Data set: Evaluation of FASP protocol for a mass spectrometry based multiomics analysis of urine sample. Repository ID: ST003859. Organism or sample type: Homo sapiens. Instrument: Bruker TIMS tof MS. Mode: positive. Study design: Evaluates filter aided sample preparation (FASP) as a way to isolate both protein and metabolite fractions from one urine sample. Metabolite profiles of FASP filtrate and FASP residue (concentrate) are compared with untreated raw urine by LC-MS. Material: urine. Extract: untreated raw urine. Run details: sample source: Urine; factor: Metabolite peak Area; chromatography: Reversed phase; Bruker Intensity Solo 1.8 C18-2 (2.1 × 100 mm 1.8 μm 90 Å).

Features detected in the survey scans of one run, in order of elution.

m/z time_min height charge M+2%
509.267 9.73 1.1e4 1 -
330.258 9.79 2.0e4 1 5
328.243 9.80 3.3e4 1 -
465.241 9.80 2.1e4 - -
553.285 9.81 2.9e4 1 9
201.051 9.87 5.9e4 1 2
290.098 9.88 4.6e4 1 3
478.200 9.88 3.9e4 1 -
353.096 9.95 1.4e4 1 -
330.258 9.96 4.1e4 1 3
182.115 10.00 1.1e4 1 -
307.197 10.01 8.2e4 1 -
451.187 10.03 1.0e4 1 -
555.301 10.05 1.3e4 1 -
329.178 10.07 3.1e4 - -
635.368 10.07 2.4e4 1 10
274.269 10.11 5.1e5 1 2
403.187 10.13 1.2e4 - -
482.231 10.15 1.6e4 1 6
230.244 10.16 3.8e5 1 2
318.295 10.16 1.6e4 1 4
342.258 10.19 4.3e4 1 4
555.301 10.21 1.4e5 1 8
290.264 10.27 2.4e5 1 3
244.260 10.29 4.9e4 1 2
355.167 10.31 5.8e4 1 3
687.345 10.31 1.2e4 1 11
272.254 10.33 3.5e4 1 -
254.244 10.33 1.7e4 1 -
237.145 10.39 2.0e4 1 5
257.222 10.43 5.1e4 - -
302.264 10.44 5.6e4 1 3
260.254 10.47 1.0e4 1 -
535.279 10.52 1.8e4 1 8
258.226 10.52 1.2e4 - -
212.016 10.63 3.4e4 - -
194.006 10.72 9.9e3 - -
167.991 10.73 1.2e4 - -
209.114 10.77 7.2e4 1 -
251.124 10.77 3.5e4 1 -
269.134 10.77 2.4e4 - -
467.145 10.78 4.3e4 1 4
489.238 10.83 4.3e4 1 6
527.288 10.83 4.1e4 1 6
484.283 10.83 2.6e4 1 6
291.227 10.83 2.4e4 1 4
467.256 10.83 1.0e4 1 7
255.207 10.84 6.7e4 1 3
273.217 10.84 4.9e4 1 3
431.236 10.85 8.8e4 1 6
449.246 10.86 1.7e4 1 -
739.466 10.86 1.1e4 1 18
955.488 10.98 1.3e4 1 -
739.466 10.98 1.2e4 - -
427.153 10.98 1.1e4 1 8
299.232 11.13 1.1e4 - -
432.304 11.22 1.2e4 1 6
414.293 11.22 1.1e4 1 -
448.298 11.44 1.1e5 1 6
470.280 11.44 2.1e4 1 -
250.174 11.44 1.1e4 - -
288.248 11.45 2.4e4 1 4
319.221 11.50 1.3e4 1 -
437.207 11.67 1.1e4 - -
304.295 11.68 1.1e4 1 3
422.248 11.99 1.5e4 1 10
409.155 12.28 3.1e4 1 5
425.129 12.28 1.5e4 1 -
209.114 12.59 1.6e4 1 -
354.095 13.11 1.6e4 - -
320.251 14.38 1.0e4 1 -
354.095 14.40 1.4e4 - -
318.235 14.95 1.0e4 1 -
299.157 15.32 2.8e4 - -
320.251 15.78 9.9e3 1 4
301.136 16.00 5.2e4 1 3
813.671 16.23 1.5e4 - -
761.576 17.02 3.2e4 - -
786.588 17.03 2.6e4 - -
758.557 17.05 9.5e4 1 -
787.592 17.05 1.3e4 - -
760.572 17.06 7.2e4 - -
385.286 17.24 1.0e4 1 5
341.261 17.25 1.1e4 1 -
783.558 17.46 2.5e4 1 -
780.539 17.47 7.6e4 - -
782.553 17.50 5.7e4 - -
809.573 17.54 1.2e4 - -
810.586 17.57 1.5e4 - -
781.543 17.60 4.1e4 - -
487.353 17.63 1.2e4 1 7
808.569 17.64 2.3e4 - -
399.302 17.68 1.8e4 1 -
443.327 17.69 1.7e4 - -
806.554 17.69 1.2e4 1 -
355.276 17.70 1.3e4 - -
832.569 17.73 1.0e4 - -
256.259 17.93 2.1e4 1 -
282.275 18.15 2.3e4 1 4
559.123 18.21 1.1e4 1 34
